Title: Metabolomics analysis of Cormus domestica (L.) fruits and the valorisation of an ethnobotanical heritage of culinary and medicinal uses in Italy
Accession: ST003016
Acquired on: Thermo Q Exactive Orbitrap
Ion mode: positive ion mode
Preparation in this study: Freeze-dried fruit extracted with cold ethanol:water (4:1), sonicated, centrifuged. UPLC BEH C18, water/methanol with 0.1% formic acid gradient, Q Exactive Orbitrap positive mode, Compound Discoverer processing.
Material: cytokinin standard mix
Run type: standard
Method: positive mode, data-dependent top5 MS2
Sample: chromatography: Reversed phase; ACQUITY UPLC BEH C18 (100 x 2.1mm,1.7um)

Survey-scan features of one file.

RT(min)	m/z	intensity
7.57	263.162	1.3e6
7.57	191.104	3.2e5
7.57	171.959	1.7e5
7.57	133.049	1.5e5
7.57	119.089	1.4e5
7.58	163.039	1.1e6
7.58	181.049	9.3e5
7.58	241.177	7.6e5
7.58	373.219	5.2e5
7.58	268.154	4.4e5
7.58	194.975	2.4e5
7.60	265.141	1.2e6
7.60	225.149	4.4e5
7.60	141.127	1.6e5
7.60	120.994	1.3e5
7.61	173.165	1.5e6
7.61	209.153	2.0e5
7.61	205.159	1.9e5
7.61	124.097	1.8e5
7.61	224.128	1.6e5
7.61	239.149	1.5e5
7.61	130.123	1.5e5
7.62	172.169	1.5e6
7.62	197.114	5.5e5
7.62	289.177	3.7e5
7.62	233.063	1.6e5
7.64	107.960	2.9e5
7.65	183.026	1.7e5
7.65	107.037	1.6e5
7.66	309.131	2.9e5
7.66	149.007	2.0e5
7.68	210.118	1.7e5
7.68	191.143	1.6e5
7.68	182.982	1.6e5
7.68	146.154	1.6e5
7.68	215.093	1.5e5
7.69	257.172	4.5e5
7.69	167.067	1.7e5
7.69	123.100	1.6e5
7.69	128.019	1.5e5
7.70	237.146	1.2e6
7.70	151.148	2.8e5
7.70	229.180	2.6e5
7.70	311.146	1.7e5
7.72	162.992	1.5e6
7.72	313.162	5.6e5
7.72	331.151	3.2e5
7.72	414.269	1.7e5
7.72	353.145	1.7e5
7.72	176.914	1.7e5
7.72	141.071	1.5e5
7.72	161.044	1.4e5
7.72	210.149	1.3e5
7.73	186.221	9.4e5
7.73	149.023	4.9e5
7.73	211.169	2.7e5
7.73	165.127	2.4e5
7.75	233.151	1.4e6
7.75	263.162	9.9e5
7.75	193.159	6.9e5
7.75	185.153	4.2e5
7.75	113.096	1.9e5
7.75	127.050	1.6e5
7.75	172.094	1.5e5
7.76	267.157	5.4e5
7.76	219.135	3.5e5
7.76	199.094	1.8e5
7.76	227.175	1.7e5
7.76	177.127	1.7e5
7.76	89.115	1.6e5
7.77	247.130	6.1e5
7.77	315.157	4.1e5
7.79	205.159	7.8e5
7.79	237.185	4.8e5
7.79	177.164	4.2e5
7.79	221.115	3.8e5
7.79	195.174	3.7e5
7.79	95.085	2.3e5
7.79	112.007	1.5e5
7.80	261.146	6.5e5
7.80	149.018	2.6e5
7.80	325.162	2.3e5
7.80	160.075	1.4e5
7.81	277.177	8.8e5
7.81	245.151	8.7e5
7.83	172.206	8.2e5
7.83	207.174	5.2e5
7.83	247.167	4.8e5
7.83	255.195	4.8e5
7.83	153.052	1.7e5
7.83	152.071	1.7e5
7.83	182.982	1.5e5
7.83	151.075	1.5e5
7.83	353.145	1.4e5
7.84	255.159	1.3e6
7.84	197.165	5.5e5
7.84	149.023	5.0e5
7.84	272.186	4.1e5
7.85	172.169	4.8e5
7.85	329.078	3.9e5
7.85	307.096	3.8e5
7.85	229.068	2.9e5
7.85	301.104	2.7e5
7.85	179.107	2.7e5
7.85	119.090	1.4e5
7.85	171.959	1.3e5
7.87	183.138	5.1e5
7.87	279.193	3.0e5
7.87	167.049	2.8e5
7.87	321.144	2.7e5
7.87	85.065	1.7e5
7.88	231.159	4.2e5
7.88	263.125	1.8e5
7.89	140.996	3.0e5
7.89	116.990	2.1e5
7.91	226.180	1.3e6
7.91	289.177	5.1e5
7.91	321.167	2.5e5
7.92	187.180	9.3e5
7.92	168.947	1.5e5
7.94	297.196	1.4e6
7.94	299.212	4.5e5
7.95	162.991	1.5e6
7.95	249.185	1.4e6
7.95	271.167	9.4e5
7.95	165.091	1.9e5
7.96	240.051	1.6e6
7.96	183.988	5.0e5
7.96	269.172	4.9e5
7.96	229.180	4.3e5
7.96	152.951	3.0e5
7.96	116.990	2.6e5
7.96	88.952	1.9e5
7.96	113.964	1.8e5
7.98	165.127	1.5e6
7.98	266.152	1.0e6
7.98	228.232	9.0e5
7.98	298.178	5.1e5
7.98	192.976	2.7e5
7.98	98.961	2.0e5
7.98	151.075	1.7e5
7.99	247.130	1.1e6
7.99	338.167	7.5e5
7.99	315.178	4.8e5
7.99	211.169	3.2e5
7.99	139.988	3.2e5
7.99	227.164	2.4e5
7.99	152.071	1.5e5
8.00	249.146	8.5e5
8.00	190.979	4.8e5
8.00	233.151	3.3e5
8.00	425.311	3.0e5
8.02	447.293	1.2e6
8.02	442.337	4.4e5
8.02	126.055	1.6e5
8.03	295.188	5.3e5
8.03	225.196	5.2e5
8.03	128.019	1.6e5
8.04	255.195	2.1e5
8.04	177.055	1.6e5
8.06	198.185	9.8e5
8.06	152.008	2.2e5
8.07	223.169	1.3e6
8.07	225.146	6.9e5
8.07	177.164	3.2e5
8.07	197.115	2.4e5
8.07	321.167	1.9e5
8.08	234.170	3.6e5
8.08	149.007	2.7e5
8.08	255.099	2.1e5
8.08	108.926	1.9e5
8.08	118.964	1.5e5
8.08	112.039	1.5e5
8.10	239.164	1.1e6
8.10	207.174	8.7e5
8.10	225.185	5.7e5
8.10	182.985	5.6e5
8.10	105.963	4.6e5
8.10	257.136	1.8e5
8.10	113.034	1.8e5
8.11	221.154	6.6e5
8.11	205.159	6.0e5
8.11	149.018	2.7e5
8.11	307.151	2.1e5
8.11	146.154	1.6e5
8.11	259.167	1.6e5
8.11	123.100	1.6e5
8.11	225.034	1.6e5
8.13	325.162	5.7e5
8.13	235.130	5.4e5
8.13	183.174	2.0e5
8.13	136.954	1.4e5
8.14	269.175	1.4e6
8.14	431.262	2.4e5
8.14	349.199	1.9e5
8.14	136.076	1.9e5
8.14	271.152	1.4e5
8.15	184.170	2.8e5
8.15	167.067	1.7e5
8.15	309.204	1.6e5
8.17	195.138	3.5e5
8.17	143.036	2.6e5
8.18	319.152	1.2e6
8.18	297.169	1.1e6
8.18	74.060	9.1e5
8.18	167.143	3.6e5
8.18	122.060	1.8e5
8.18	197.010	1.7e5
8.18	127.050	1.6e5
8.19	177.127	2.2e5
8.19	149.132	2.1e5
8.19	160.990	2.0e5
8.19	154.956	1.6e5
8.19	112.039	1.6e5
8.21	160.005	1.2e6
8.21	253.141	9.9e5
8.21	319.188	2.7e5
8.21	119.987	1.6e5
8.22	249.206	1.5e6
8.22	193.120	8.0e5
8.22	263.056	6.4e5
8.22	283.152	3.0e5
8.22	126.989	2.2e5
8.22	146.974	1.5e5
8.23	350.987	1.6e6
8.23	327.008	1.5e6
8.23	329.005	1.3e6
8.23	331.002	5.3e5
8.23	352.984	4.9e5
8.23	90.091	1.9e5
8.23	163.075	1.8e5
8.23	215.093	1.7e5
8.23	274.906	1.6e5
8.25	171.138	9.9e5
8.25	119.980	2.0e5
8.26	277.143	1.0e6
8.26	233.175	8.4e5
8.26	127.112	6.4e5
8.26	213.185	5.4e5
8.26	204.969	1.7e5
8.27	162.991	1.4e6
8.27	149.023	8.4e5
8.27	215.164	8.2e5
8.27	223.063	3.0e5
8.27	139.963	2.6e5
8.27	233.063	1.8e5
8.27	305.157	1.6e5
8.29	291.157	1.0e6
8.29	194.151	9.2e5
8.29	181.050	2.5e5
8.29	211.169	1.9e5
8.29	181.159	1.9e5
8.29	341.193	1.7e5
8.30	163.039	1.5e6
8.30	174.988	2.9e5
8.30	152.008	2.5e5
8.32	242.071	1.7e5
8.32	169.097	1.5e5
8.33	235.169	9.2e5
8.33	159.016	3.0e5
8.33	193.159	2.5e5
8.34	181.122	7.8e5
8.34	207.135	4.7e5
8.34	305.149	3.5e5
8.34	203.056	2.6e5
8.34	243.084	2.0e5
8.34	335.183	1.9e5
8.34	197.114	1.8e5
8.34	201.073	1.8e5
8.34	155.070	1.6e5
8.36	250.119	7.5e5
8.36	309.167	3.6e5
8.36	307.188	3.1e5
8.37	311.184	3.3e5
8.37	271.168	3.2e5
8.37	102.055	1.8e5
8.38	165.985	3.1e5
8.40	244.227	1.4e6
8.40	201.148	1.3e6
8.40	187.133	1.3e6
8.40	272.258	8.5e5
8.40	191.179	6.8e5
8.40	265.156	5.8e5
8.40	137.096	5.6e5
8.40	130.963	3.8e5
8.40	186.149	3.6e5
8.40	151.148	3.6e5
8.40	271.130	3.3e5
8.40	127.075	2.7e5
8.40	95.085	1.9e5
8.40	137.025	1.8e5
8.40	257.136	1.7e5
8.40	353.145	1.7e5
8.40	146.974	1.6e5
8.41	137.132	5.2e5
8.41	119.085	2.8e5
8.41	81.070	2.4e5
8.41	109.959	2.1e5
8.41	236.167	1.9e5
8.41	144.065	1.8e5
8.42	116.990	3.0e5
8.42	197.011	1.7e5
8.44	170.096	7.1e5
8.44	88.968	2.4e5
8.45	153.127	7.8e5
8.45	257.151	3.4e5
8.45	149.132	2.7e5
8.46	343.209	1.1e6
8.46	209.154	1.0e6
8.46	500.379	3.1e5
8.46	177.127	2.8e5
8.46	174.982	1.6e5
8.46	97.065	1.5e5
8.48	249.110	9.8e5
8.48	505.334	6.5e5
8.48	119.982	2.4e5
8.48	293.209	1.8e5
8.48	129.959	1.7e5
8.48	222.112	1.7e5
8.48	135.080	1.6e5
8.48	193.159	1.4e5
8.49	277.179	1.0e6
8.49	243.195	2.4e5
8.49	229.180	2.0e5
8.49	325.162	2.0e5
8.49	183.174	1.8e5
8.51	251.200	2.4e5
8.51	123.044	2.3e5
8.51	104.107	2.0e5
8.51	307.152	1.8e5
8.51	249.157	1.6e5
8.52	269.172	7.2e5
8.52	219.135	3.7e5
8.52	127.073	2.6e5
8.52	233.151	2.5e5
8.53	231.135	3.5e5
8.55	306.264	1.4e6
8.55	253.216	1.6e5
8.56	383.200	8.4e5
8.56	311.219	8.0e5
8.56	280.995	2.4e5
8.56	184.090	2.4e5
8.56	146.060	2.1e5
8.56	257.136	1.9e5
8.56	215.088	1.8e5
8.57	167.070	1.1e6
8.57	263.162	1.1e6
8.57	165.988	4.4e5
8.57	241.180	2.3e5
8.57	321.204	1.8e5
8.59	186.185	2.9e5
8.59	283.152	2.4e5
8.59	179.143	2.2e5
8.59	133.959	1.7e5
8.59	90.091	1.6e5
8.60	319.175	8.9e5
8.60	259.130	6.4e5
8.60	176.988	2.6e5
8.60	305.158	1.8e5
8.60	247.012	1.8e5
8.60	85.076	1.8e5
8.61	275.162	1.5e6
8.61	253.180	1.2e6
8.61	258.279	8.2e5
8.61	330.167	7.9e5
8.61	184.977	4.3e5
8.61	169.086	2.8e5
8.61	107.037	1.5e5
8.63	308.185	1.2e6
8.63	337.104	8.3e5
8.63	149.060	3.1e5
8.63	169.159	1.8e5
8.64	247.167	9.0e5
8.64	211.130	2.0e5
8.64	100.932	2.0e5
8.64	146.974	1.6e5
8.65	311.183	5.2e5
8.65	299.183	5.2e5
8.65	307.151	3.6e5
8.65	86.953	2.4e5
8.65	225.183	2.0e5
8.65	197.010	1.9e5
8.65	125.023	1.8e5
8.65	182.982	1.6e5
8.67	349.198	1.1e6
8.67	267.157	8.2e5
8.67	319.152	7.4e5
8.67	301.132	5.7e5
8.67	192.980	3.6e5
8.67	274.274	3.3e5
8.67	241.106	3.0e5
8.67	194.975	1.8e5
8.67	172.094	1.7e5
8.68	217.180	8.4e5
8.68	127.075	3.3e5
8.68	116.990	3.2e5
8.68	98.984	1.8e5
8.69	251.162	7.7e5
8.69	251.198	6.9e5
8.69	281.151	4.6e5
